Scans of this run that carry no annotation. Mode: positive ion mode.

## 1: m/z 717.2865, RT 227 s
STRONG (above 20% of base peak) at m/z 201.055, 137.060, 355.117, 177.057.
MEDIUM (5-20%) at m/z 202.058, 325.107, 175.039, 151.075, 305.080, 163.076, 337.106, 447.346, 307.101, 356.121.

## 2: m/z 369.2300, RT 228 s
STRONG (above 20% of base peak) at m/z 369.231, 95.085, 109.101, 209.117, 81.070, 125.096, 67.054, 107.087, 93.071, 277.215, 99.044, 101.060, 121.101, 139.112.

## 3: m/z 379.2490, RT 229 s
STRONG (above 20% of base peak) at m/z 379.252, 265.140, 209.117, 95.085, 125.096, 107.085, 99.045, 93.070, 111.080, 81.070, 109.065, 155.106, 153.091, 109.101.

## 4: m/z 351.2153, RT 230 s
STRONG (above 20% of base peak) at m/z 351.220.
MEDIUM (5-20%) at m/z 81.070, 125.096, 123.080, 99.044, 209.117, 95.086, 93.070, 107.085, 133.103, 109.065, 85.065, 119.086, 105.070.

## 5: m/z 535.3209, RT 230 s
STRONG (above 20% of base peak) at m/z 137.062, 125.098, 419.245, 107.087, 335.189, 123.082, 309.173, 109.066, 477.289, 167.073, 95.087, 249.152, 355.126, 95.050.

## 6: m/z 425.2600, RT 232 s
STRONG (above 20% of base peak) at m/z 425.259.
MEDIUM (5-20%) at m/z 99.044, 95.085, 125.096, 109.065, 123.080, 107.085, 59.050, 153.091, 183.105, 81.070, 181.085, 109.101, 135.080.

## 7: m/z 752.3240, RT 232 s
STRONG (above 20% of base peak) at m/z 177.055, 137.060, 145.028.
MEDIUM (5-20%) at m/z 163.075, 151.075, 178.058, 351.158, 161.059, 175.075, 287.127.
WEAK (below 5%) at m/z 189.091, 195.065, 447.347, 187.075.

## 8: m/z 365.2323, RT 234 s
STRONG (above 20% of base peak) at m/z 365.236, 273.184, 119.085, 145.101, 81.070, 99.044, 125.096, 147.080, 107.085, 95.085, 131.086, 135.081, 93.070, 91.054.

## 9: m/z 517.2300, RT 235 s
STRONG (above 20% of base peak) at m/z 517.228, 99.044, 125.096, 107.087, 95.049, 59.050, 153.091, 109.065, 123.081, 133.101, 119.086, 93.071, 71.049, 447.345.

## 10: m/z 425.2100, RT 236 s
STRONG (above 20% of base peak) at m/z 99.044, 125.096, 95.085, 83.049, 211.094, 107.086, 59.049, 267.120, 109.065, 181.084, 267.156, 165.091, 109.101, 153.091.

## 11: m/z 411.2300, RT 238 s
STRONG (above 20% of base peak) at m/z 411.235, 99.044, 125.096, 95.085, 107.086, 93.070, 123.081, 109.065, 121.101, 109.101.
MEDIUM (5-20%) at m/z 163.112, 127.113, 111.080, 71.049.

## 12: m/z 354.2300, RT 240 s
STRONG (above 20% of base peak) at m/z 354.233, 177.055.
MEDIUM (5-20%) at m/z 95.085, 81.070, 107.085, 109.101, 123.080, 55.055, 93.070, 109.065, 95.049, 99.080, 125.096, 111.081.

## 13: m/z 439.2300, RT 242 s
STRONG (above 20% of base peak) at m/z 125.096, 149.096, 107.086, 209.116, 95.085, 213.112, 99.044, 109.065, 111.080, 227.131, 93.071, 81.070, 163.111, 83.086.

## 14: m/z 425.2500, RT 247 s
STRONG (above 20% of base peak) at m/z 425.255, 209.115, 125.096.
MEDIUM (5-20%) at m/z 99.044, 163.111, 107.085, 95.086, 83.049, 227.127, 133.101, 81.070, 149.096, 93.070, 109.101.

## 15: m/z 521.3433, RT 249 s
STRONG (above 20% of base peak) at m/z 125.096, 123.042, 109.101, 107.087, 227.127, 81.070, 95.085, 99.044, 143.109, 109.065, 149.096, 71.049, 163.112, 121.103.

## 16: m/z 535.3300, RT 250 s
STRONG (above 20% of base peak) at m/z 535.331, 125.096, 107.085, 93.070.
MEDIUM (5-20%) at m/z 333.209, 393.227, 99.044, 81.071, 135.080, 59.050, 123.080, 133.101, 109.101, 137.060.

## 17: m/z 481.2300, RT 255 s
STRONG (above 20% of base peak) at m/z 125.096, 99.044, 123.042, 107.085, 81.070, 137.060, 123.081, 95.086, 85.065, 93.070, 109.101, 237.110, 211.094, 151.112.

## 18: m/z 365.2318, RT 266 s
STRONG (above 20% of base peak) at m/z 365.237, 85.065, 57.070, 291.195, 137.096, 95.085, 163.111, 93.070, 107.085, 121.101, 151.111, 207.138, 165.091, 125.096.

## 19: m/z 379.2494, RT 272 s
STRONG (above 20% of base peak) at m/z 379.252, 209.117, 125.096, 107.086, 81.070, 95.086, 93.070, 109.101, 119.087, 99.080, 109.065, 127.112, 99.044, 259.169.

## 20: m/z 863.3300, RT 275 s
STRONG (above 20% of base peak) at m/z 177.055, 145.028, 137.060.
MEDIUM (5-20%) at m/z 178.058, 151.075, 203.107.
WEAK (below 5%) at m/z 175.075, 189.091, 117.033, 163.075, 177.033, 285.112, 247.064, 146.032.

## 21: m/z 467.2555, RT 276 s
STRONG (above 20% of base peak) at m/z 467.260.
MEDIUM (5-20%) at m/z 203.107, 99.044, 107.085, 125.096, 95.085, 93.070, 123.080, 81.070, 95.050, 111.082, 109.102, 223.135, 149.098.

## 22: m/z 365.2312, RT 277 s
STRONG (above 20% of base peak) at m/z 365.236, 99.080, 71.086, 125.096, 95.085, 179.106, 107.086, 123.080, 81.070, 99.044, 109.102, 93.071.
MEDIUM (5-20%) at m/z 193.122, 119.087.

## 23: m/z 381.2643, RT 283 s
STRONG (above 20% of base peak) at m/z 381.268.
MEDIUM (5-20%) at m/z 109.101, 95.086, 81.070, 107.086, 125.096, 93.070, 99.044, 123.080, 67.054, 167.109, 121.101, 151.114, 97.065.

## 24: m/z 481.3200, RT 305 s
STRONG (above 20% of base peak) at m/z 481.320, 95.086, 107.086, 125.098, 109.101, 93.070, 81.070, 151.112, 133.101, 99.081, 121.101, 123.080, 71.086, 109.065.

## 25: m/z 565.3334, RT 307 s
STRONG (above 20% of base peak) at m/z 125.096, 227.131, 81.070, 95.085, 109.102, 93.070, 107.087, 99.044, 123.081, 97.101, 121.103, 83.085, 321.203, 67.055.

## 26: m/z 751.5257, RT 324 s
STRONG (above 20% of base peak) at m/z 751.519.
MEDIUM (5-20%) at m/z 81.070, 95.085, 125.096, 227.131, 107.085, 109.101, 93.070, 97.101, 121.101, 133.101, 71.086, 149.096, 89.060.

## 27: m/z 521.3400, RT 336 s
STRONG (above 20% of base peak) at m/z 95.085, 93.070, 81.070, 109.101, 163.073, 71.086, 99.044, 57.070, 211.097, 125.098, 107.086, 283.262, 67.054, 69.070.

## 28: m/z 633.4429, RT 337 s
STRONG (above 20% of base peak) at m/z 633.439, 333.167, 125.096, 95.086, 81.070, 109.101, 89.060, 57.070, 107.086.
MEDIUM (5-20%) at m/z 83.086, 71.086, 97.101, 69.070, 93.070.

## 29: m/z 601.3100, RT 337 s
STRONG (above 20% of base peak) at m/z 81.070, 95.085, 109.101, 293.174, 149.096, 107.086, 125.096, 93.070, 97.065, 111.081, 315.101, 121.101, 95.049, 57.070.

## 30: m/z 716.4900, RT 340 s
STRONG (above 20% of base peak) at m/z 227.128, 81.070, 125.098, 284.265, 97.102, 95.086, 417.224, 283.262, 109.103, 89.060, 133.086, 93.070, 83.086, 107.086.

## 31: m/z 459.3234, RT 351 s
STRONG (above 20% of base peak) at m/z 459.323.
MEDIUM (5-20%) at m/z 95.086.
WEAK (below 5%) at m/z 81.070, 139.077, 109.102, 93.071, 135.118, 107.086, 121.102, 57.071, 83.086, 69.071, 105.071.

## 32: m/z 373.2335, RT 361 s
STRONG (above 20% of base peak) at m/z 90.977, 327.226, 328.231, 373.237.
MEDIUM (5-20%) at m/z 327.192, 158.966.
WEAK (below 5%) at m/z 117.065, 224.792, 62.982, 113.068, 51.069, 64.978, 95.087.

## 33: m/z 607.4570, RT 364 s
STRONG (above 20% of base peak) at m/z 607.455.
MEDIUM (5-20%) at m/z 299.745, 59.061, 448.536, 272.158, 90.977, 475.025, 130.066, 133.087, 197.119, 182.902.

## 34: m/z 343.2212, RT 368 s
STRONG (above 20% of base peak) at m/z 343.222, 107.968, 90.977, 163.077.
MEDIUM (5-20%) at m/z 105.034, 89.060, 299.199, 133.088.
WEAK (below 5%) at m/z 125.099.

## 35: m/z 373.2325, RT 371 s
STRONG (above 20% of base peak) at m/z 90.977, 327.226.
MEDIUM (5-20%) at m/z 328.229, 327.191.
WEAK (below 5%) at m/z 158.966, 238.909, 331.813, 320.016, 201.990, 203.017, 77.089, 140.933, 309.850, 54.922.

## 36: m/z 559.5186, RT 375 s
STRONG (above 20% of base peak) at m/z 559.514, 90.977.
MEDIUM (5-20%) at m/z 158.967, 335.145, 113.105, 74.979.

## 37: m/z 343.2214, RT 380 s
STRONG (above 20% of base peak) at m/z 343.222, 90.976.
MEDIUM (5-20%) at m/z 299.199, 107.968, 89.060, 105.034, 163.077.
WEAK (below 5%) at m/z 254.729, 295.957, 97.908, 329.768.

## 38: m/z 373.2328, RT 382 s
STRONG (above 20% of base peak) at m/z 90.977, 327.226, 373.237, 328.236.
WEAK (below 5%) at m/z 158.965, 329.101, 329.035.

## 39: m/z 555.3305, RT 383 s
STRONG (above 20% of base peak) at m/z 497.279, 498.282.
MEDIUM (5-20%) at m/z 90.977, 441.225, 80.949, 216.925, 217.084.
WEAK (below 5%) at m/z 89.060, 148.983, 182.926, 103.855, 79.950, 63.959.

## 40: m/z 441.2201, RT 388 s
STRONG (above 20% of base peak) at m/z 90.977, 327.226, 373.232, 374.242, 328.236.
MEDIUM (5-20%) at m/z 59.061, 271.157, 158.966, 238.909.
WEAK (below 5%) at m/z 121.066, 165.092, 75.882.

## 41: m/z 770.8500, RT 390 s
STRONG (above 20% of base peak) at m/z 226.951, 158.964, 90.977, 184.073.
MEDIUM (5-20%) at m/z 294.942, 363.880.

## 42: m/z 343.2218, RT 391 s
STRONG (above 20% of base peak) at m/z 343.222.
MEDIUM (5-20%) at m/z 107.968, 90.977, 299.199, 89.060, 163.076.
WEAK (below 5%) at m/z 107.961, 340.926, 105.034, 54.932.

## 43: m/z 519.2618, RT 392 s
STRONG (above 20% of base peak) at m/z 519.261.
MEDIUM (5-20%) at m/z 315.196.
WEAK (below 5%) at m/z 363.177, 343.226, 90.977, 263.816, 432.362, 52.987, 59.974, 56.046.

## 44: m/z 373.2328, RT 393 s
STRONG (above 20% of base peak) at m/z 90.977, 327.226, 328.229, 373.236.
MEDIUM (5-20%) at m/z 327.192.
WEAK (below 5%) at m/z 62.982, 361.239, 154.970.

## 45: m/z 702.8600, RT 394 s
STRONG (above 20% of base peak) at m/z 90.977, 226.951, 158.964.
MEDIUM (5-20%) at m/z 294.942.
WEAK (below 5%) at m/z 355.073, 59.050, 380.470, 617.455, 91.058, 211.945, 117.051, 85.056, 68.049.

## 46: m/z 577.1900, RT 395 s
STRONG (above 20% of base peak) at m/z 327.226, 373.232, 90.977, 374.240.
MEDIUM (5-20%) at m/z 158.966, 328.231, 142.854, 294.042, 548.532, 175.062, 71.920.

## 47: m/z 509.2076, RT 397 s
STRONG (above 20% of base peak) at m/z 373.232, 90.977, 327.226, 374.243, 328.236.
MEDIUM (5-20%) at m/z 469.387, 89.060, 486.302, 422.051, 190.124, 64.991.
WEAK (below 5%) at m/z 88.034.

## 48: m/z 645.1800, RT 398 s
STRONG (above 20% of base peak) at m/z 373.232, 90.977, 327.227.
MEDIUM (5-20%) at m/z 374.243, 328.234, 619.802, 538.716, 411.397, 404.965, 66.980, 221.002.

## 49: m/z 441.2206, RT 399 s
STRONG (above 20% of base peak) at m/z 90.977, 327.226, 373.231.
MEDIUM (5-20%) at m/z 328.236, 374.242, 59.061.
WEAK (below 5%) at m/z 245.150, 195.034, 170.967, 258.313, 277.973, 158.966, 57.070, 379.354.

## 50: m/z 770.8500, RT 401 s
STRONG (above 20% of base peak) at m/z 226.951, 158.966, 90.977.
MEDIUM (5-20%) at m/z 184.076, 294.944, 362.931.
WEAK (below 5%) at m/z 101.080, 496.997, 128.829, 600.842, 59.050, 221.076, 108.066, 57.928.

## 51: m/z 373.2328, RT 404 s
STRONG (above 20% of base peak) at m/z 90.977, 327.226, 373.236, 328.229.
WEAK (below 5%) at m/z 170.966, 231.012, 158.965, 264.045.

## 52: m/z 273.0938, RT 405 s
STRONG (above 20% of base peak) at m/z 273.094.
MEDIUM (5-20%) at m/z 150.103.
WEAK (below 5%) at m/z 233.079, 88.076, 255.723, 90.977, 201.166, 186.147, 92.009.

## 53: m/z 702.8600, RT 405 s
STRONG (above 20% of base peak) at m/z 226.951, 90.977, 158.964.
MEDIUM (5-20%) at m/z 294.944, 226.931.
WEAK (below 5%) at m/z 362.931, 227.957, 92.008.

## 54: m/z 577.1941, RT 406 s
STRONG (above 20% of base peak) at m/z 373.233, 327.226, 90.977, 374.243.
MEDIUM (5-20%) at m/z 328.235, 570.366, 252.998.
WEAK (below 5%) at m/z 471.777, 442.232.

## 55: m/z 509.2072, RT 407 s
STRONG (above 20% of base peak) at m/z 327.226, 373.232, 90.977.
MEDIUM (5-20%) at m/z 374.243, 328.232.
WEAK (below 5%) at m/z 415.012, 89.060, 158.965, 71.086, 259.864, 126.913, 133.087, 85.874, 157.094.

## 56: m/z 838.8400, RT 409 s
STRONG (above 20% of base peak) at m/z 226.951, 158.964, 90.977.
MEDIUM (5-20%) at m/z 362.932, 294.941, 462.523.
WEAK (below 5%) at m/z 73.029, 728.116, 101.008, 101.971, 152.947, 147.882, 77.940, 59.067.

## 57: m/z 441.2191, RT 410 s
STRONG (above 20% of base peak) at m/z 327.227, 90.977, 373.233, 328.230, 374.243.
MEDIUM (5-20%) at m/z 59.061, 271.156, 158.965.
WEAK (below 5%) at m/z 169.000, 121.066, 138.010, 117.963, 343.975, 85.102.

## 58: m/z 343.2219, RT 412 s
STRONG (above 20% of base peak) at m/z 343.222.
MEDIUM (5-20%) at m/z 299.200, 107.968, 90.978.
WEAK (below 5%) at m/z 163.077, 89.060, 150.104, 338.388, 305.721, 78.875.

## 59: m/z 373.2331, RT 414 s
STRONG (above 20% of base peak) at m/z 90.977, 327.227, 328.230, 373.237.
WEAK (below 5%) at m/z 158.966, 170.965, 62.982, 77.091.

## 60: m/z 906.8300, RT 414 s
STRONG (above 20% of base peak) at m/z 226.951, 158.966, 90.977.
MEDIUM (5-20%) at m/z 362.929, 260.767.

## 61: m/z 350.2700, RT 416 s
STRONG (above 20% of base peak) at m/z 350.266, 304.260.
MEDIUM (5-20%) at m/z 305.266, 311.128, 283.092, 95.086, 147.004, 298.744.

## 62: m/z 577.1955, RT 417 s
STRONG (above 20% of base peak) at m/z 373.232, 327.226, 90.977, 328.235, 374.243.
MEDIUM (5-20%) at m/z 220.093, 147.817, 530.701, 92.988.

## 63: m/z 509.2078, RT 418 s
STRONG (above 20% of base peak) at m/z 327.226, 90.977, 373.240.
MEDIUM (5-20%) at m/z 374.242, 328.235, 89.060, 158.966.
WEAK (below 5%) at m/z 73.029, 238.955, 82.912, 57.071.

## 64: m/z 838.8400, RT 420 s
STRONG (above 20% of base peak) at m/z 226.952, 158.964, 90.977, 294.939.
MEDIUM (5-20%) at m/z 362.931, 73.029.
WEAK (below 5%) at m/z 415.727, 507.425, 187.909, 83.924, 72.009.

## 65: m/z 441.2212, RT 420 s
STRONG (above 20% of base peak) at m/z 327.226, 90.977, 373.233, 374.237, 59.061, 328.235.
WEAK (below 5%) at m/z 158.966, 73.029, 271.157, 102.980, 218.861, 258.708, 57.892, 71.086.

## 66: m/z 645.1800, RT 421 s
STRONG (above 20% of base peak) at m/z 373.232, 327.227, 90.977, 328.235.
MEDIUM (5-20%) at m/z 374.241, 59.050, 603.411, 158.965, 128.115, 425.188, 299.706.
WEAK (below 5%) at m/z 60.910, 103.924, 71.918.

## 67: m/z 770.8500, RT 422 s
STRONG (above 20% of base peak) at m/z 226.951, 158.964, 90.977.
MEDIUM (5-20%) at m/z 294.937, 184.076, 362.932, 226.931.
WEAK (below 5%) at m/z 184.061, 159.969.

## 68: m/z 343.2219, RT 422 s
STRONG (above 20% of base peak) at m/z 343.222.
MEDIUM (5-20%) at m/z 90.977, 107.968, 299.199, 133.087.
WEAK (below 5%) at m/z 89.060, 237.840, 57.973.

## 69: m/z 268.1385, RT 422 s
STRONG (above 20% of base peak) at m/z 90.977, 73.029, 158.964.
MEDIUM (5-20%) at m/z 195.123.
WEAK (below 5%) at m/z 89.060, 98.985, 132.987, 83.086, 69.071, 133.087, 223.121.

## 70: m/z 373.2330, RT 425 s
STRONG (above 20% of base peak) at m/z 90.977, 327.226, 328.231, 373.236.
MEDIUM (5-20%) at m/z 327.191.
WEAK (below 5%) at m/z 170.965, 329.245.

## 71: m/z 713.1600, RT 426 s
STRONG (above 20% of base peak) at m/z 373.232, 327.226, 90.977, 374.242.
MEDIUM (5-20%) at m/z 59.050, 328.234, 509.218, 452.361, 58.011, 50.940, 68.096.

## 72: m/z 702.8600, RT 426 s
STRONG (above 20% of base peak) at m/z 226.951, 90.977, 158.964.
MEDIUM (5-20%) at m/z 294.937, 362.932.
WEAK (below 5%) at m/z 226.931, 59.050, 227.956.

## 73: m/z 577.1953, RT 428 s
STRONG (above 20% of base peak) at m/z 327.227, 90.977, 373.233, 374.244, 328.234.
MEDIUM (5-20%) at m/z 158.966, 541.974, 392.143, 256.076, 142.997.

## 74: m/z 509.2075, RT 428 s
STRONG (above 20% of base peak) at m/z 327.226, 90.977, 373.232, 328.235.
MEDIUM (5-20%) at m/z 374.243.
WEAK (below 5%) at m/z 394.055, 158.966, 196.065, 347.893, 328.200, 355.388, 224.174, 71.086, 405.800.

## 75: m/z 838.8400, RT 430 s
STRONG (above 20% of base peak) at m/z 226.951, 158.964, 90.977.
MEDIUM (5-20%) at m/z 294.940, 362.934, 73.029.
WEAK (below 5%) at m/z 430.920, 691.137, 227.957, 75.060.

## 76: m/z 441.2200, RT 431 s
STRONG (above 20% of base peak) at m/z 327.226, 90.977, 373.232, 328.236, 374.244.
MEDIUM (5-20%) at m/z 59.061, 158.965.
WEAK (below 5%) at m/z 73.029, 391.103, 422.662, 170.965, 263.937, 61.082, 59.059.

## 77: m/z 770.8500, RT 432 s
STRONG (above 20% of base peak) at m/z 226.951, 158.964, 90.977.
MEDIUM (5-20%) at m/z 294.938, 184.073, 362.926, 226.931.
WEAK (below 5%) at m/z 227.957, 257.028, 343.034.

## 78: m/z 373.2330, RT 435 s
STRONG (above 20% of base peak) at m/z 327.226, 90.977, 328.230, 373.235.
WEAK (below 5%) at m/z 158.966, 170.966, 200.189, 349.413.

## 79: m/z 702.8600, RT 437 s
STRONG (above 20% of base peak) at m/z 226.951, 90.977, 158.964.
MEDIUM (5-20%) at m/z 294.938, 362.931, 226.931.
WEAK (below 5%) at m/z 227.956, 59.050.

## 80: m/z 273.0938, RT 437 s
STRONG (above 20% of base peak) at m/z 273.094.
MEDIUM (5-20%) at m/z 150.103.
WEAK (below 5%) at m/z 233.080, 203.146, 249.930, 90.977, 175.102, 205.046, 97.065, 62.982, 88.076, 144.121.

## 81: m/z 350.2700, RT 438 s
STRONG (above 20% of base peak) at m/z 350.267, 304.260.
MEDIUM (5-20%) at m/z 305.266, 90.977, 311.127, 154.922, 82.972.
WEAK (below 5%) at m/z 99.080, 204.958, 209.803, 78.094.

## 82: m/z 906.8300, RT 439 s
STRONG (above 20% of base peak) at m/z 226.951, 90.977, 158.964.
MEDIUM (5-20%) at m/z 294.945, 362.928, 430.921.
WEAK (below 5%) at m/z 574.746, 866.942, 189.205, 436.094, 89.117, 77.053.

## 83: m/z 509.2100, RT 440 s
STRONG (above 20% of base peak) at m/z 327.226, 373.232, 90.977, 328.230, 374.242.
MEDIUM (5-20%) at m/z 158.965.
WEAK (below 5%) at m/z 121.084, 153.177, 57.071, 241.814, 103.016, 64.953.

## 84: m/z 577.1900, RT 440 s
STRONG (above 20% of base peak) at m/z 373.232, 90.977, 327.226, 374.244.
MEDIUM (5-20%) at m/z 328.234, 226.955, 158.965, 475.125, 111.885, 362.933.
WEAK (below 5%) at m/z 198.926, 138.974, 101.866.

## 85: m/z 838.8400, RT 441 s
STRONG (above 20% of base peak) at m/z 226.951, 90.977, 158.964.
MEDIUM (5-20%) at m/z 294.943, 362.931, 226.931.
WEAK (below 5%) at m/z 73.029, 59.050, 430.917, 273.261, 558.634, 619.362, 330.219, 367.714.

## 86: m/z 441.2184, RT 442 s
STRONG (above 20% of base peak) at m/z 90.977, 327.226, 373.233, 328.235, 374.243.
MEDIUM (5-20%) at m/z 59.061, 158.966, 271.158.
WEAK (below 5%) at m/z 426.056, 170.965, 62.983, 272.186, 108.004.

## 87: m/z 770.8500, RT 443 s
STRONG (above 20% of base peak) at m/z 226.951, 90.977, 158.964.
MEDIUM (5-20%) at m/z 294.938, 184.076, 362.932, 226.931.
WEAK (below 5%) at m/z 227.959, 504.458.

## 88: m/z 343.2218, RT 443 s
STRONG (above 20% of base peak) at m/z 343.222.
MEDIUM (5-20%) at m/z 90.978, 299.200, 107.967, 163.077.
WEAK (below 5%) at m/z 89.060.

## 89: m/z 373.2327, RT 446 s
STRONG (above 20% of base peak) at m/z 90.977, 327.226, 373.235.
MEDIUM (5-20%) at m/z 328.231, 158.965.
WEAK (below 5%) at m/z 170.965.

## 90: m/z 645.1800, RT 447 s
STRONG (above 20% of base peak) at m/z 373.232, 327.225, 90.977, 328.234, 59.050.
MEDIUM (5-20%) at m/z 158.966, 442.227, 57.089, 50.075, 120.146.

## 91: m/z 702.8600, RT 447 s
STRONG (above 20% of base peak) at m/z 226.951, 90.977, 158.964.
MEDIUM (5-20%) at m/z 294.938, 362.926.
WEAK (below 5%) at m/z 226.931, 227.957.

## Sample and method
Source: Homo sapiens
Mass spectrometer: Q Exactive
Preparation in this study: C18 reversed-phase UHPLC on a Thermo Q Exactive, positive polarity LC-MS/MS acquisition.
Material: feces
Method: C18 RP-UHPLC, positive mode, Q Exactive
Project: ONR HumanStudy
Accession: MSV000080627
